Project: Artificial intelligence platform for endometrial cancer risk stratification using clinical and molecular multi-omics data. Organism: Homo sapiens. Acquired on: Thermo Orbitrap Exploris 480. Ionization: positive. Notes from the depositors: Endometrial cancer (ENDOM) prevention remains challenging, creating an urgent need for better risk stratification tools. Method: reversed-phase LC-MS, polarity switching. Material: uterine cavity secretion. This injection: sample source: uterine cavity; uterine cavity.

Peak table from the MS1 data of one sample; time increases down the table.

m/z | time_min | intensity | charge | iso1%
101.185 | 8.12 | 6.2e6 | - | -
590.426 | 8.12 | 4.9e6 | - | -
184.073 | 8.12 | 4.2e6 | - | -
101.512 | 8.12 | 3.9e6 | - | -
748.541 | 8.13 | 7.2e6 | - | -
257.248 | 8.13 | 4.0e6 | - | -
96.293 | 8.14 | 8.6e6 | - | -
498.400 | 8.14 | 7.3e6 | - | -
221.139 | 8.14 | 7.3e6 | - | -
96.621 | 8.14 | 6.0e6 | - | -
265.165 | 8.14 | 5.3e6 | - | -
645.497 | 8.14 | 5.2e6 | - | -
301.274 | 8.14 | 3.0e6 | - | -
690.526 | 8.14 | 2.7e6 | - | -
600.468 | 8.15 | 8.3e6 | 1 | 32
613.340 | 8.15 | 4.5e6 | - | -
432.280 | 8.15 | 3.2e6 | - | -
415.253 | 8.16 | 7.4e6 | - | -
424.272 | 8.16 | 6.0e6 | - | -
525.288 | 8.16 | 4.3e6 | - | -
569.314 | 8.16 | 4.2e6 | - | -
556.441 | 8.16 | 3.7e6 | - | -
243.152 | 8.16 | 3.6e6 | - | -
91.729 | 8.18 | 8.6e6 | - | -
326.709 | 8.18 | 6.0e6 | - | -
205.152 | 8.18 | 4.2e6 | - | -
385.273 | 8.18 | 3.1e6 | - | -
104.107 | 8.19 | 3.7e6 | - | -
86.837 | 8.20 | 1.0e7 | - | -
86.948 | 8.20 | 4.7e6 | - | -
391.268 | 8.21 | 5.8e6 | - | -
194.145 | 8.21 | 5.3e6 | - | -
84.395 | 8.21 | 4.5e6 | - | -
79.503 | 8.23 | 6.4e6 | - | -
280.264 | 8.23 | 3.6e6 | - | -
183.138 | 8.24 | 6.7e6 | - | -
361.274 | 8.24 | 6.6e6 | - | -
81.729 | 8.24 | 3.3e6 | - | -
77.165 | 8.27 | 7.3e6 | - | -
172.132 | 8.27 | 7.1e6 | - | -
